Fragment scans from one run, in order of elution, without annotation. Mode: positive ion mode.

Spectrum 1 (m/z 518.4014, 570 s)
516.3634 | 5015; 515.3531 | 7847; 497.3409 | 804; 435.3534 | 1383; 289.0502 | 1093; 267.1740 | 804
186.1190 | 1158; 178.9614 | 771; 145.0989 | 836; 133.0880 | 804; 98.9831 | 6333; 90.0641 | 964
84.0441 | 10000; 81.0709 | 836

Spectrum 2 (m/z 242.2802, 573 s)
242.2826 | 10000; 195.1160 | 371; 85.0988 | 1141

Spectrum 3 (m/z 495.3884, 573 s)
493.4132 | 713; 493.2412 | 678; 457.3236 | 557; 449.2520 | 470; 435.3636 | 3442; 394.2355 | 504
284.1869 | 800; 282.9687 | 557; 267.1729 | 3879; 255.2321 | 731; 145.0844 | 557; 127.1507 | 626
98.9839 | 10000; 87.0429 | 800

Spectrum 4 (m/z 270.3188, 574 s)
270.3153 | 10000; 209.1345 | 387; 152.1079 | 387; 141.0872 | 457; 138.1283 | 580; 113.1277 | 422
102.0921 | 650; 97.0638 | 703; 89.9831 | 562; 85.0966 | 949

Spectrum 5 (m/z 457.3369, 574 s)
457.3398 | 10000; 434.1776 | 510; 411.2612 | 510; 217.1979 | 765; 160.1112 | 688; 113.1308 | 791

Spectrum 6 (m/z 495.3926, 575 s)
493.2220 | 838; 492.5363 | 528; 457.3539 | 1202; 435.3549 | 2332; 409.3445 | 455; 283.2514 | 547
267.1723 | 1658; 259.1542 | 474; 169.1900 | 565; 117.0925 | 674; 116.9950 | 1639; 100.0783 | 455
98.9838 | 10000; 87.0418 | 601

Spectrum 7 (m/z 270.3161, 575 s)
270.3172 | 10000; 241.1289 | 255; 234.1749 | 337; 170.1147 | 255; 127.1467 | 276

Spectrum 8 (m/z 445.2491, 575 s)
443.3313 | 9807; 443.3000 | 10000; 443.2241 | 4037; 442.9669 | 3269; 442.8771 | 5193; 361.0267 | 5383
305.2964 | 3461; 289.0692 | 5383; 288.1797 | 5000; 283.1905 | 5769; 215.1782 | 4231; 210.1982 | 4424

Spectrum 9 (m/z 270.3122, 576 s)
251.1973 | 5000; 230.2441 | 9733; 227.1147 | 10000

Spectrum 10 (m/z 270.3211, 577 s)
270.3175 | 10000; 253.2425 | 547; 242.1729 | 547; 193.1995 | 607; 172.0797 | 668

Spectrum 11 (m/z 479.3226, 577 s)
479.3243 | 1514; 436.3618 | 1207; 435.3527 | 1539; 267.1682 | 366; 185.1337 | 332; 116.9950 | 587
98.9840 | 10000

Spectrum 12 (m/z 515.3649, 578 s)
513.4031 | 3140; 512.7551 | 3372; 473.2587 | 3023; 469.3120 | 5233; 435.3636 | 6047; 369.7585 | 3953
336.1494 | 2907; 319.3234 | 3837; 290.8067 | 10000; 277.2257 | 2791; 275.1112 | 3023; 116.9941 | 4186
98.9838 | 7328; 84.0439 | 6863

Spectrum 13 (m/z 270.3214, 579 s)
254.2534 | 5000; 228.2428 | 5237; 226.2608 | 10000; 223.1697 | 5237; 173.0706 | 6192; 127.1524 | 6192
85.0984 | 4285

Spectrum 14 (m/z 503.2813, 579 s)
503.2777 | 10000; 501.3470 | 3264; 501.3130 | 2380; 478.4031 | 646; 457.2780 | 919; 438.1945 | 816
311.2889 | 646; 299.1498 | 1938; 293.2588 | 850; 191.1035 | 1055; 177.1173 | 850; 168.0743 | 1531
165.0167 | 681; 133.0827 | 1021

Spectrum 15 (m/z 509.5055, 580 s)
509.5070 | 10000; 507.3344 | 1360; 490.8935 | 906; 310.3088 | 1360; 299.2972 | 2040; 283.2847 | 2437
283.1677 | 935; 282.2850 | 7622; 281.3009 | 1813; 271.2769 | 3909; 255.2560 | 2634; 254.2481 | 9263
216.8080 | 850; 87.0389 | 850

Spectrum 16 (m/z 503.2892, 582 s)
503.2819 | 10000; 501.3357 | 4592; 462.7974 | 692; 458.2934 | 535; 401.2298 | 629; 400.2336 | 755
361.1164 | 881; 338.2216 | 1038; 241.1059 | 755; 207.2023 | 1006; 198.0652 | 660; 133.0849 | 1383

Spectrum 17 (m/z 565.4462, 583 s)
565.4415 | 10000; 563.3785 | 1002; 563.3430 | 775; 562.5621 | 699; 562.3238 | 2534; 484.4049 | 662
395.3986 | 624; 311.3169 | 983; 310.3091 | 2703; 309.3328 | 870; 299.3020 | 681; 282.2794 | 6543
281.2890 | 983; 201.1281 | 567

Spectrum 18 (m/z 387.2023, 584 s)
387.2014 | 10000; 385.3836 | 419; 385.2528 | 2340; 382.9268 | 517; 343.1923 | 493; 341.1985 | 2168
339.3383 | 443; 304.9710 | 394; 265.1639 | 640; 87.0475 | 813

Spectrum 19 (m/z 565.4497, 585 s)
565.4489 | 10000; 563.3669 | 1455; 563.3291 | 1940; 562.3259 | 1530; 349.2556 | 671; 327.3413 | 784
311.3149 | 821; 310.3100 | 3564; 309.3242 | 2070; 299.3123 | 560; 282.2800 | 7778; 281.2993 | 1604
146.1119 | 578; 76.0299 | 504

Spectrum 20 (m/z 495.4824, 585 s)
493.2229 | 1398; 492.4738 | 657; 457.3457 | 2246; 436.3576 | 685; 435.3666 | 1151; 267.1691 | 2192
255.2308 | 767; 203.8564 | 1151; 171.0164 | 712; 98.9839 | 10000; 97.0990 | 850; 89.0653 | 904
87.0416 | 1781; 85.1012 | 850

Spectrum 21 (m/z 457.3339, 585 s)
441.3343 | 8203; 410.3832 | 4359; 381.2562 | 5641; 353.2291 | 5127; 323.8778 | 10000; 259.1947 | 6153
152.0763 | 6153

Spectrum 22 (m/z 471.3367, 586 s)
469.3586 | 10000; 468.7281 | 5713; 468.5368 | 8575; 468.4161 | 6861; 427.2556 | 5713; 407.9729 | 5144
387.9867 | 8003; 245.1057 | 5430; 229.1791 | 5430; 171.1431 | 7144; 161.1345 | 7432

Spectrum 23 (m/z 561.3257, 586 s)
561.3252 | 10000; 559.5198 | 1138; 559.4866 | 1376; 559.3791 | 7935; 546.5359 | 979; 499.3064 | 952
310.3020 | 2037; 309.3279 | 847; 299.3012 | 1270; 282.2731 | 2355; 255.2288 | 1323; 183.1050 | 1058
147.0673 | 873; 124.0832 | 926

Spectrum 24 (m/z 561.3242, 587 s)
561.3246 | 10000; 559.5272 | 1489; 559.3808 | 8369; 559.1783 | 662; 516.3461 | 756; 515.3074 | 1182
310.3193 | 945; 283.1552 | 756; 282.2771 | 1915; 228.1476 | 733; 183.0618 | 544; 124.0862 | 3120
117.0874 | 567; 88.0558 | 591

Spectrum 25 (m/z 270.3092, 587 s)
268.7680 | 8577; 255.2569 | 10000

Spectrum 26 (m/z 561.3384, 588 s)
559.5515 | 1243; 559.5263 | 1085; 559.3842 | 10000; 515.3177 | 1085; 382.3362 | 741; 310.3082 | 3016
309.3225 | 820; 285.1653 | 635; 282.2814 | 1561; 267.1774 | 846; 218.2063 | 873; 125.0910 | 873
124.0868 | 3016; 108.0934 | 1296

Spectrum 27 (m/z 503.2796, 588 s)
503.2841 | 10000; 501.3511 | 722; 501.2974 | 993; 500.3850 | 655; 500.2968 | 519; 498.1702 | 497
458.2884 | 497; 457.2687 | 2416; 405.3453 | 700; 399.2219 | 474; 311.3011 | 903; 185.1480 | 587
173.1013 | 812; 117.0959 | 835

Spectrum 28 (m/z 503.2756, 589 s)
503.2830 | 10000; 501.3651 | 655; 501.3281 | 939; 501.3028 | 895; 500.6836 | 415; 500.3651 | 568
458.2851 | 721; 458.2463 | 349; 457.2769 | 677; 399.2422 | 1048; 339.2733 | 437; 168.0696 | 371
165.1232 | 524

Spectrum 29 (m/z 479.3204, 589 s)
437.3690 | 808; 435.3646 | 827; 311.1444 | 470; 286.1877 | 432; 283.2496 | 620; 267.1741 | 3665
233.1282 | 526; 209.0744 | 338; 203.1829 | 395; 183.1165 | 695; 124.9432 | 827; 98.9838 | 10000
85.1002 | 451; 84.0427 | 470

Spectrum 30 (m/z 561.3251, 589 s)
561.3271 | 6821; 559.6281 | 558; 559.3801 | 10000; 458.3032 | 595; 457.2839 | 558; 411.2733 | 483
401.2128 | 539; 310.3126 | 2900; 282.2860 | 502; 163.1150 | 502; 147.1206 | 539; 141.1614 | 558
125.0723 | 539; 124.0868 | 3049

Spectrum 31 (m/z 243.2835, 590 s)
240.8870 | 2500; 201.1102 | 1371; 164.1335 | 1855; 163.1336 | 2258; 161.1060 | 4274; 142.1614 | 3628
99.1152 | 2500; 97.0993 | 1855; 85.0989 | 10000

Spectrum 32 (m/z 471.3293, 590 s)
471.3317 | 10000; 469.4026 | 764; 469.3039 | 1428; 468.5382 | 1030; 468.4094 | 864; 451.4496 | 665
438.2428 | 964; 427.2661 | 764; 427.2116 | 797; 333.1037 | 864; 251.0434 | 631; 203.1797 | 897
175.1413 | 964; 167.1078 | 698

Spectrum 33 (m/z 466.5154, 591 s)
463.1010 | 3599; 423.3396 | 3801; 421.3639 | 10000; 415.4417 | 4201; 409.2042 | 3599; 355.0573 | 4201
311.1634 | 6398; 285.1143 | 4201; 242.2913 | 3801; 180.0733 | 5802; 161.0950 | 3599; 127.1509 | 5999
99.1145 | 5000; 98.9821 | 8199

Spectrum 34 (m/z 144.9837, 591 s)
144.9802 | 5205; 131.9633 | 1387; 131.9431 | 370; 123.9620 | 674; 122.9726 | 779; 121.9656 | 10000
121.9415 | 317; 103.9587 | 502

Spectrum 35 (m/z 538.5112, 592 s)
536.5742 | 676; 536.3392 | 1284; 535.3735 | 743; 523.4529 | 811; 521.5176 | 991; 520.5060 | 3672
502.4931 | 1802; 309.3267 | 721; 299.3121 | 698; 282.2814 | 10000; 281.2968 | 833; 279.2650 | 743
264.2678 | 7749; 151.1194 | 676

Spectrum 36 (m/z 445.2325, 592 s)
443.3906 | 3985; 443.3356 | 10000; 443.2997 | 4229; 443.2446 | 2033; 442.3340 | 2846; 399.2341 | 2521
372.2001 | 1789; 219.2167 | 2196; 191.1802 | 1708; 141.1593 | 2276; 140.0473 | 2196

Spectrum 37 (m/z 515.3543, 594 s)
515.3549 | 10000; 513.5155 | 1281; 513.3992 | 1372; 498.7826 | 945; 469.3321 | 915; 435.3578 | 854
407.1759 | 1006; 267.1666 | 1006; 200.1682 | 823; 195.9695 | 823; 162.1393 | 975; 141.1709 | 854
98.9854 | 2012; 84.0432 | 1219

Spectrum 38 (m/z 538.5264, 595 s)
536.5744 | 1329; 521.5067 | 5571; 520.5102 | 10000; 503.5058 | 2057; 502.4857 | 1393; 284.2914 | 1772
283.2937 | 2089; 282.2803 | 9053; 281.2899 | 2247; 265.2636 | 1550; 264.2705 | 7310; 252.2704 | 3892
236.2403 | 1741; 87.0425 | 1298

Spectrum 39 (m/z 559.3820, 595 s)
559.3755 | 10000; 557.5128 | 809; 556.4092 | 1455; 540.4080 | 1591; 536.3410 | 809; 493.5939 | 889
458.2793 | 916; 457.2845 | 1051; 411.2783 | 782; 222.8726 | 782; 203.1262 | 1537; 184.2058 | 782
124.0829 | 836; 87.0427 | 2291

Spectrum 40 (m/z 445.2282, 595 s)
443.3349 | 10000; 443.2923 | 2177; 426.4235 | 753; 411.3156 | 712; 399.2394 | 2929; 390.2588 | 669
341.2000 | 1381; 189.1291 | 1004

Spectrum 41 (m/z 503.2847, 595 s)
503.2877 | 10000; 501.3820 | 1022; 501.3444 | 1063; 501.2497 | 532; 489.2672 | 429; 457.2824 | 1432
455.2125 | 798; 438.1974 | 388; 411.2639 | 757; 337.1662 | 491; 321.2694 | 695; 172.0159 | 409
89.8834 | 634; 84.0437 | 491

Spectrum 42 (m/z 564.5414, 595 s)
562.3267 | 8076; 561.3245 | 7837; 548.5255 | 1375; 547.5215 | 4536; 546.5294 | 7593; 516.3280 | 1340
375.7002 | 1306; 310.3100 | 4915; 283.2776 | 1993; 282.2762 | 7183; 281.2900 | 2302; 265.2679 | 2646
264.2719 | 10000; 252.2725 | 2234

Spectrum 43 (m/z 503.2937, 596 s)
501.3359 | 10000; 500.5067 | 5124; 477.3986 | 2626; 458.2899 | 2500; 457.2633 | 3626; 449.1284 | 4499
311.2958 | 2626; 270.2369 | 2376; 262.2703 | 2750; 247.1186 | 2500; 177.1660 | 3626; 142.0613 | 3500
139.1538 | 4127; 84.0424 | 4499

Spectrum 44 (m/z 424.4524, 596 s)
424.4549 | 10000; 422.3920 | 222; 405.3099 | 188; 382.9736 | 248; 379.3075 | 248; 377.2201 | 197
298.1316 | 188; 281.1328 | 231; 221.1380 | 197; 214.2533 | 325; 203.1254 | 205; 195.1199 | 402
191.0687 | 171; 87.0456 | 325

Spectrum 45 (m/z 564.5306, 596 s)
562.3207 | 4426; 561.3915 | 3496; 561.3248 | 8008; 547.5229 | 1803; 546.5261 | 2788; 311.3156 | 1530
310.3048 | 2487; 309.3196 | 1229; 282.2812 | 4316; 281.2931 | 1202; 265.2658 | 1175; 264.2697 | 10000
262.2542 | 1066; 90.9759 | 984

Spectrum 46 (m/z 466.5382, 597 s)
466.5345 | 10000; 450.3275 | 723; 427.2145 | 1085; 407.2473 | 693; 300.0681 | 723; 298.1803 | 602
250.2594 | 844; 242.2809 | 1656; 240.1516 | 663; 189.1637 | 663; 177.1712 | 1115; 177.1088 | 1024
163.1400 | 753; 121.1007 | 693

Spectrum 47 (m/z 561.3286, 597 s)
561.3239 | 10000; 559.5071 | 926; 559.3830 | 4976; 559.2275 | 407; 546.5142 | 926; 517.3351 | 395
516.5002 | 457; 516.3183 | 778; 515.3243 | 753; 310.3116 | 1185; 282.2773 | 728; 264.2686 | 2222
124.0876 | 1062; 103.0748 | 407

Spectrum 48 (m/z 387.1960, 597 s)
385.2954 | 6663; 385.2672 | 10000; 385.2366 | 2812; 363.7981 | 2396; 341.1846 | 2916; 326.1104 | 2500
309.1978 | 2500; 97.1009 | 2500; 89.0620 | 4581

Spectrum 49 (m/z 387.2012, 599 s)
387.1971 | 10000; 385.2906 | 1353; 385.2567 | 4324; 385.2086 | 610; 341.1861 | 769; 304.3130 | 663
133.9702 | 583; 122.0674 | 690

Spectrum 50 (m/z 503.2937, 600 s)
501.5155 | 6875; 501.2613 | 4376; 500.3377 | 3541; 500.2366 | 5208; 486.4225 | 5000; 459.1294 | 3749
458.2835 | 10000; 457.2672 | 8128; 401.2568 | 4584; 343.1697 | 3749; 336.9877 | 5627; 336.1740 | 3749
332.8102 | 3749; 161.1322 | 5000

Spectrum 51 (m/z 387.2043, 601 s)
385.2957 | 6267; 385.2516 | 10000; 342.1960 | 6944; 341.2096 | 5762; 115.9596 | 4066

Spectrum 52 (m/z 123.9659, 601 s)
123.9624 | 10000; 83.0595 | 2957

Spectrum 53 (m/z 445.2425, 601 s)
445.2387 | 10000; 443.4461 | 721; 443.3350 | 3242; 443.3050 | 2883; 442.3042 | 751; 400.2458 | 630
399.2376 | 2042; 133.0917 | 1501; 80.9463 | 571

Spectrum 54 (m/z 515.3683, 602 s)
513.1978 | 7630; 512.5035 | 6840; 469.3163 | 10000; 453.1479 | 7103; 443.4457 | 6840; 433.0055 | 7893
431.3534 | 7103; 381.2567 | 8157; 267.1657 | 5787; 217.1573 | 6577; 189.0832 | 7367; 121.9751 | 7367
98.9825 | 8947; 84.0445 | 9737

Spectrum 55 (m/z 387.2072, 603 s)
385.2564 | 10000; 371.2335 | 1565; 346.1669 | 1739; 346.0089 | 2609; 342.1973 | 2521; 341.1948 | 3914
339.3495 | 5564; 283.1489 | 1479; 205.1989 | 2434; 189.1693 | 1913

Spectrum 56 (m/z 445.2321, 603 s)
443.6856 | 2066; 443.3405 | 8064; 443.2946 | 10000; 443.0420 | 1267; 442.3697 | 1933; 442.2759 | 1399
400.2422 | 1466; 399.2415 | 5264; 391.2718 | 1534; 333.3526 | 1666; 245.2276 | 1333; 226.0462 | 1666
89.0568 | 2866

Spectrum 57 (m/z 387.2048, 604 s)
385.3327 | 1505; 385.2611 | 6614; 385.2170 | 2205; 352.0392 | 1022; 342.1899 | 1183; 341.1943 | 10000
327.2878 | 860; 320.9713 | 1129; 284.2616 | 1075

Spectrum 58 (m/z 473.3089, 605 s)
473.3044 | 5884; 471.7437 | 760; 471.3297 | 10000; 471.2613 | 1103; 468.5423 | 613; 435.3549 | 1152
432.4649 | 466; 419.2328 | 466; 407.3050 | 662; 378.3451 | 515; 285.1824 | 711; 184.8883 | 515
128.0573 | 564; 98.9861 | 2820

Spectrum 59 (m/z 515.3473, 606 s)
513.3809 | 3941; 512.4925 | 5607; 479.3337 | 3790; 473.2803 | 4397; 467.3546 | 4397; 457.3454 | 3638
435.3615 | 3335; 348.6996 | 4397; 338.2491 | 7276; 256.2636 | 6518; 158.9591 | 3335; 147.0461 | 5761
98.9827 | 4243; 84.0433 | 10000

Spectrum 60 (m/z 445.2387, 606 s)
445.2395 | 10000; 443.3002 | 4617; 443.2005 | 541; 442.0479 | 860; 400.2259 | 573; 399.2273 | 2007
364.6918 | 1370; 341.1953 | 892; 229.1899 | 1179; 213.0252 | 892; 206.1196 | 669; 107.9694 | 828

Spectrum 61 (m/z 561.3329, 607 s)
559.5156 | 3440; 559.3819 | 10000; 559.1583 | 870; 558.2676 | 473; 557.3079 | 661; 515.3271 | 2004
457.1999 | 548; 416.9487 | 473; 375.8407 | 681; 365.2696 | 454; 309.1927 | 454; 282.2820 | 2137
124.0857 | 1039; 87.0440 | 435

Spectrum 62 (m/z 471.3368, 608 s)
469.4142 | 8753; 469.3268 | 10000; 468.2133 | 6667; 361.2914 | 6667; 288.7068 | 7500; 284.8085 | 7919

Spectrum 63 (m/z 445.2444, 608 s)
445.2418 | 10000; 443.3397 | 1013; 443.3067 | 1387; 443.2679 | 906; 410.9880 | 746; 399.2441 | 1147
385.3491 | 746; 371.0557 | 613; 360.2627 | 640; 353.2358 | 693; 301.1393 | 773; 276.8832 | 720
235.1723 | 826; 175.0950 | 773

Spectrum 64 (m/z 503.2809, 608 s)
503.2848 | 10000; 501.4021 | 1149; 501.3105 | 1014; 500.3535 | 574; 488.5578 | 946; 458.2779 | 2162
457.2728 | 2568; 411.2742 | 946; 404.0255 | 878; 399.2415 | 1385; 336.0508 | 777; 220.8834 | 676
203.1811 | 540; 192.0683 | 1115

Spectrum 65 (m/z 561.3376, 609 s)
559.5154 | 1355; 559.3793 | 10000; 558.3835 | 945; 516.3453 | 641; 515.3163 | 1444; 500.8226 | 410
310.3075 | 767; 282.9442 | 535; 282.2763 | 660; 251.0385 | 446; 125.0859 | 481; 124.0859 | 2103
86.9898 | 838; 84.0460 | 641

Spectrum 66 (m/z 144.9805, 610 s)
144.9829 | 2013; 131.9622 | 1501; 127.9732 | 320; 121.9660 | 10000; 104.0439 | 394

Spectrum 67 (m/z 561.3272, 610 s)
561.3251 | 10000; 559.5118 | 1495; 559.3809 | 9121; 515.3273 | 486; 458.3069 | 467; 457.2840 | 467
415.2271 | 449; 394.9882 | 430; 310.3105 | 580; 285.1384 | 523; 282.2579 | 486; 126.0651 | 467
124.0866 | 1365; 124.0661 | 486

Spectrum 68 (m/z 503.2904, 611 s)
501.3566 | 10000; 500.8902 | 2174; 457.2776 | 4238; 442.3994 | 2282; 411.2804 | 2500; 265.0598 | 2500
246.2208 | 3043; 226.8786 | 2825; 88.0486 | 2282

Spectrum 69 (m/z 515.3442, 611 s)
513.3625 | 2572; 512.5142 | 3715; 463.4434 | 1215; 453.7686 | 2000; 429.2826 | 1785; 405.1150 | 1143
282.2848 | 2285; 190.9027 | 1357; 116.9922 | 1715; 98.9815 | 10000; 97.0612 | 2285

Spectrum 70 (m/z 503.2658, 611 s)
501.3853 | 4827; 501.3423 | 5688; 501.2790 | 3621; 501.2372 | 4654; 500.4708 | 3963; 457.2788 | 10000
455.9810 | 5688; 437.2151 | 5688; 411.2667 | 4654; 341.1986 | 3276; 331.2192 | 4309; 323.2189 | 3447
319.8153 | 3103; 279.0450 | 3621

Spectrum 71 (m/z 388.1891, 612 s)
386.4073 | 2788; 386.2896 | 5904; 342.2079 | 3116; 341.1970 | 10000; 252.1395 | 5249; 226.0462 | 3771
177.1080 | 6887; 89.0611 | 3280

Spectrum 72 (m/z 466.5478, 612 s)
464.4834 | 4251; 464.3712 | 10000; 462.3142 | 8249; 434.3384 | 7249; 400.9887 | 7000; 205.1978 | 4502
183.2066 | 7502; 177.0232 | 7000; 81.0684 | 6751

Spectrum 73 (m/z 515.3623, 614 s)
515.3563 | 10000; 513.4172 | 488; 513.3815 | 462; 513.3344 | 436; 512.5069 | 873; 512.3830 | 449
477.1597 | 308; 471.7906 | 321; 435.3913 | 526; 263.2352 | 308; 254.1458 | 347; 133.0862 | 475
117.8816 | 359; 111.1123 | 334

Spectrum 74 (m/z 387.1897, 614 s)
385.2630 | 8056; 385.2307 | 4167; 372.2296 | 2500; 342.1863 | 2917; 341.1949 | 10000; 295.1917 | 2778
283.1542 | 6252; 211.1457 | 4444; 87.0448 | 4722

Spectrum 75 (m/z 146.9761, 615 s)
146.9784 | 3262; 133.9604 | 1323; 123.9650 | 10000; 123.9446 | 954; 121.9648 | 1323

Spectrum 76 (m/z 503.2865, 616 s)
503.2840 | 10000; 501.3760 | 961; 500.4460 | 365; 500.3847 | 538; 495.8257 | 481; 464.9626 | 558
463.0016 | 519; 457.2791 | 2981; 437.1882 | 404; 358.1970 | 538; 350.0930 | 423; 349.3013 | 404
332.3450 | 615; 180.9203 | 654

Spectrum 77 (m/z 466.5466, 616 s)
465.0075 | 8335; 421.3416 | 5833; 379.8102 | 7222; 299.0667 | 8887; 261.0797 | 5833; 228.2309 | 10000
138.9663 | 4724; 83.0869 | 8054

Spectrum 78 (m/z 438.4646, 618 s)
436.4203 | 416; 436.3583 | 579; 436.1917 | 326; 433.3694 | 416; 421.3737 | 344; 403.3174 | 434
382.1914 | 344; 319.1661 | 470; 313.1382 | 452; 169.2012 | 470; 116.9938 | 1356; 98.9841 | 10000

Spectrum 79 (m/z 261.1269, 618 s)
259.2777 | 10000; 145.0626 | 7623

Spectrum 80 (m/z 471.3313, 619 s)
471.3304 | 10000; 469.5495 | 449; 469.3172 | 1261; 468.8295 | 684; 468.5457 | 854; 468.3457 | 385
467.3123 | 684; 406.0733 | 534; 402.0842 | 491; 400.9927 | 534; 283.1745 | 555; 173.1298 | 641
89.0564 | 662

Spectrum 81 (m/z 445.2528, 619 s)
443.3302 | 8036; 443.3055 | 10000; 443.2661 | 1811; 399.2280 | 5827; 283.1556 | 1338; 277.9129 | 2440
203.1856 | 2440; 180.1218 | 2126

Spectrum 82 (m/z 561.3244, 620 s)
561.3253 | 10000; 559.5164 | 1177; 559.4619 | 1096; 559.3778 | 7017; 516.3140 | 1683; 515.3184 | 1035
489.5291 | 507; 479.3240 | 811; 459.8034 | 588; 458.2785 | 771; 282.2793 | 1156; 140.0453 | 487
124.0885 | 933; 97.8738 | 568

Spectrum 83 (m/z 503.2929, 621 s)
501.3578 | 1963; 500.4022 | 2336; 500.3570 | 2149; 485.7791 | 1682; 459.2814 | 1589; 458.2783 | 1776
457.2747 | 10000; 455.9850 | 2242; 445.2995 | 1869; 301.1651 | 2149; 292.2986 | 1963; 269.0249 | 2336
194.9448 | 1682; 93.0683 | 2709

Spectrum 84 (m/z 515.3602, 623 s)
515.3593 | 10000; 513.3353 | 305; 512.4510 | 292; 512.4020 | 417; 501.3606 | 417; 495.8230 | 320
479.3286 | 347; 435.3556 | 333; 371.2049 | 458; 274.0163 | 305; 177.1170 | 333; 128.0540 | 444
98.9838 | 431; 84.0450 | 347

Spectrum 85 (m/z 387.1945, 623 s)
385.2941 | 6944; 385.2581 | 10000; 370.3189 | 3193; 352.1968 | 4582; 342.1907 | 2639; 308.2574 | 3054
295.1905 | 3193; 260.1626 | 5137; 170.9893 | 2639; 119.0844 | 2361

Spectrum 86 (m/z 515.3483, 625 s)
513.8462 | 2463; 513.5209 | 3623; 513.4103 | 3479; 513.3401 | 10000; 512.4816 | 4639; 477.0199 | 2463
476.9886 | 3333; 475.0020 | 2610; 471.3283 | 2754; 467.3590 | 3333; 339.0931 | 3044; 327.1870 | 2754
283.2618 | 3914; 255.2313 | 3044

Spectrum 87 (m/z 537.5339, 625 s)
537.5386 | 8267; 487.7993 | 355; 479.3195 | 560; 343.8124 | 377; 310.3066 | 301; 300.3116 | 538
299.3059 | 2949; 284.2922 | 377; 283.2852 | 1700; 282.2764 | 10000; 282.2375 | 506; 281.2964 | 1680
125.1276 | 517; 101.0689 | 355

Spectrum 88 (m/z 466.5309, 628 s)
466.5324 | 10000; 464.3192 | 531; 463.3571 | 670; 427.1527 | 754; 346.1526 | 587; 309.2725 | 503
251.1979 | 643; 251.0376 | 643; 239.1472 | 1368; 205.1962 | 754; 203.0717 | 950; 154.0223 | 866
133.0712 | 559; 85.0997 | 698

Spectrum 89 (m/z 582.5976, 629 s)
580.3942 | 1367; 579.5234 | 1267; 558.0065 | 1400; 538.5416 | 4568; 537.5344 | 10000; 434.9793 | 933
299.3061 | 1533; 295.3235 | 967; 284.2750 | 1033; 283.2832 | 1866; 283.2659 | 1666; 282.2754 | 6968
229.1374 | 1300; 87.0479 | 1100

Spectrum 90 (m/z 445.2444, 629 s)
445.2421 | 10000; 443.3168 | 2869; 443.2636 | 635; 400.2334 | 328; 399.2258 | 942; 353.1186 | 553
311.2945 | 349; 295.0633 | 471; 212.1666 | 697; 199.0761 | 758; 83.0846 | 697; 80.9397 | 471

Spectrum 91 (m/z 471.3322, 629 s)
471.3329 | 10000; 469.3175 | 1075; 468.4618 | 814; 468.4208 | 1454; 467.5463 | 1192; 427.2532 | 872
425.2944 | 610; 411.4858 | 756; 390.0869 | 959; 293.1333 | 610; 277.0424 | 756; 171.1418 | 1163
158.0132 | 640; 97.0611 | 640

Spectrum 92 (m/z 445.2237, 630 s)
443.3333 | 10000; 443.2953 | 8392; 443.2559 | 1296; 443.2216 | 1358; 443.0616 | 1481; 399.2283 | 1111
389.7107 | 1481; 383.1086 | 1296; 366.1416 | 2038; 207.0090 | 1049; 205.1473 | 1420; 186.1007 | 2222
178.9821 | 1172; 81.0690 | 1358

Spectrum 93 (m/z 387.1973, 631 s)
387.2013 | 10000; 385.3375 | 469; 385.2578 | 826; 385.2155 | 338; 343.7441 | 544; 343.2023 | 450
341.1913 | 1313; 305.1672 | 432; 283.1587 | 938; 205.1117 | 375; 126.9280 | 619

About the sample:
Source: Homo sapiens
MS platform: maXis impact HD
Study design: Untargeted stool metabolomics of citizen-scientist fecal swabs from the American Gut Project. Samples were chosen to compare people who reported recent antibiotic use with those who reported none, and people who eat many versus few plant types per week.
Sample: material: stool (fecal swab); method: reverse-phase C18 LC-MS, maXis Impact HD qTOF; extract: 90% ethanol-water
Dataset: American Gut Phase 1 - Metabolomics
